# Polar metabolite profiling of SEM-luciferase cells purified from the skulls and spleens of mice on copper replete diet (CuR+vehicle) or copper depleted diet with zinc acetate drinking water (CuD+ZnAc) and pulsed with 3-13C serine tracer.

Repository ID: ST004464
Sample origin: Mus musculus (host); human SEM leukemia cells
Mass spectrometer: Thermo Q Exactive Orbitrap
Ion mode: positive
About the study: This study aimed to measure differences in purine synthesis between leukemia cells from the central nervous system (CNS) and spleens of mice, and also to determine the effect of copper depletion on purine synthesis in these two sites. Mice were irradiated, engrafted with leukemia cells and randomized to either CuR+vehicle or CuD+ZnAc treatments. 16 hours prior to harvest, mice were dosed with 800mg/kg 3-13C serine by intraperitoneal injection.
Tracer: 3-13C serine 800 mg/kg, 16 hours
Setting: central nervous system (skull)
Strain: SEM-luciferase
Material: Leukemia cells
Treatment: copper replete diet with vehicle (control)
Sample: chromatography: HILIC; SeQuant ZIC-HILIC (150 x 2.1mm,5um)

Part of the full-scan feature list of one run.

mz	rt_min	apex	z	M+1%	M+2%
272.992	6.98	2.9e5	-	-	-
306.984	6.98	2.7e5	-	-	-
231.045	6.98	2.7e5	-	-	-
251.179	6.98	2.6e5	-	-	-
361.191	6.98	2.5e5	-	-	-
636.969	6.98	2.3e5	-	-	-
150.127	6.98	2.1e5	-	-	-
156.065	6.98	2.0e5	-	-	-
368.113	6.98	1.8e5	-	-	-
71.939	6.98	1.7e5	-	-	-
442.177	6.98	1.4e5	-	-	-
75.055	6.99	4.2e5	-	-	-
186.196	6.99	4.1e5	-	-	-
119.085	6.99	1.9e5	-	-	-
375.180	6.99	1.6e5	-	-	-
244.148	6.99	1.3e5	-	-	-
501.359	6.99	1.3e5	-	-	-
163.132	6.99	1.2e5	-	-	-
155.106	7.01	1.4e5	-	-	-
191.163	7.01	1.2e5	-	-	-
428.359	7.03	6.3e5	1	29	-
306.118	7.03	1.8e5	-	-	-
191.065	7.03	1.4e5	-	-	-
269.203	7.03	1.2e5	-	-	-
406.110	7.05	7.4e5	1	23	-
271.035	7.05	3.0e5	-	-	-
422.083	7.05	2.1e5	-	-	-
142.122	7.05	1.6e5	-	-	-
347.001	7.05	1.6e5	-	-	-
216.193	7.05	1.6e5	-	-	-
658.475	7.05	1.2e5	-	-	-
247.072	7.07	1.7e5	-	-	-
282.123	7.07	1.3e5	-	-	-
294.106	7.09	1.5e5	-	-	-
152.047	7.11	2.9e5	-	-	-
138.091	7.11	2.5e5	-	-	-
236.993	7.11	1.5e5	-	-	-
172.096	7.11	1.4e5	-	-	-
146.044	7.11	1.3e5	-	-	-
214.226	7.13	1.1e5	-	-	-
296.994	7.17	1.1e6	-	-	-
450.028	7.17	3.8e5	-	-	-
582.978	7.17	3.1e5	-	-	-
228.050	7.17	3.0e5	-	-	-
256.169	7.17	1.5e5	-	-	-
156.080	7.17	1.3e5	-	-	-
329.969	7.19	4.8e5	-	-	-
351.030	7.19	3.0e5	-	-	-
318.974	7.19	2.3e5	-	-	-
245.188	7.19	1.8e5	-	-	-
300.990	7.21	3.8e5	-	-	-
140.985	7.21	3.0e5	-	-	-
289.037	7.21	3.0e5	-	-	-
338.959	7.21	1.8e5	-	-	-
312.982	7.21	1.8e5	-	-	-
179.063	7.21	1.8e5	-	-	-
97.076	7.22	1.4e6	-	-	-
332.968	7.22	1.4e6	-	-	-
296.120	7.22	1.2e6	-	-	-
332.024	7.22	1.2e6	-	-	-
334.965	7.22	1.2e6	-	-	-
101.070	7.22	1.2e6	-	-	-
140.081	7.22	1.0e6	-	-	-
336.963	7.22	6.0e5	-	-	-
125.070	7.22	5.7e5	-	-	-
122.071	7.22	5.4e5	-	-	-
113.070	7.22	4.5e5	-	-	-
143.081	7.22	4.2e5	-	-	-
165.113	7.22	3.9e5	-	-	-
382.059	7.22	3.8e5	-	-	-
354.067	7.22	3.6e5	-	-	-
190.107	7.22	3.6e5	-	-	-
329.952	7.22	3.2e5	-	-	-
220.115	7.22	3.2e5	-	-	-
166.097	7.22	2.9e5	-	-	-
141.065	7.22	2.6e5	-	-	-
116.066	7.22	2.5e5	-	-	-
688.951	7.22	2.1e5	-	-	-
386.143	7.22	1.7e5	-	-	-
210.194	7.22	1.5e5	-	-	-
86.096	7.22	1.3e5	-	-	-
844.407	7.24	2.1e5	-	-	-
80.947	7.24	1.9e5	-	-	-
649.431	7.26	7.7e5	-	-	-
328.970	7.26	4.2e5	-	-	-
276.186	7.26	3.9e5	-	-	-
117.102	7.26	2.2e5	-	-	-
309.029	7.26	2.1e5	-	-	-
666.097	7.26	1.9e5	-	-	-
124.039	7.26	1.6e5	-	-	-
160.060	7.28	1.3e6	-	-	-
332.061	7.28	1.2e6	-	-	-
217.079	7.28	1.2e6	-	-	-
236.085	7.28	7.6e5	-	-	-
234.072	7.28	7.6e5	-	-	-
262.121	7.28	7.1e5	-	-	-
326.975	7.28	5.6e5	-	-	-
367.075	7.28	5.4e5	-	-	-
117.113	7.28	5.0e5	-	-	-
396.373	7.28	4.7e5	-	-	-
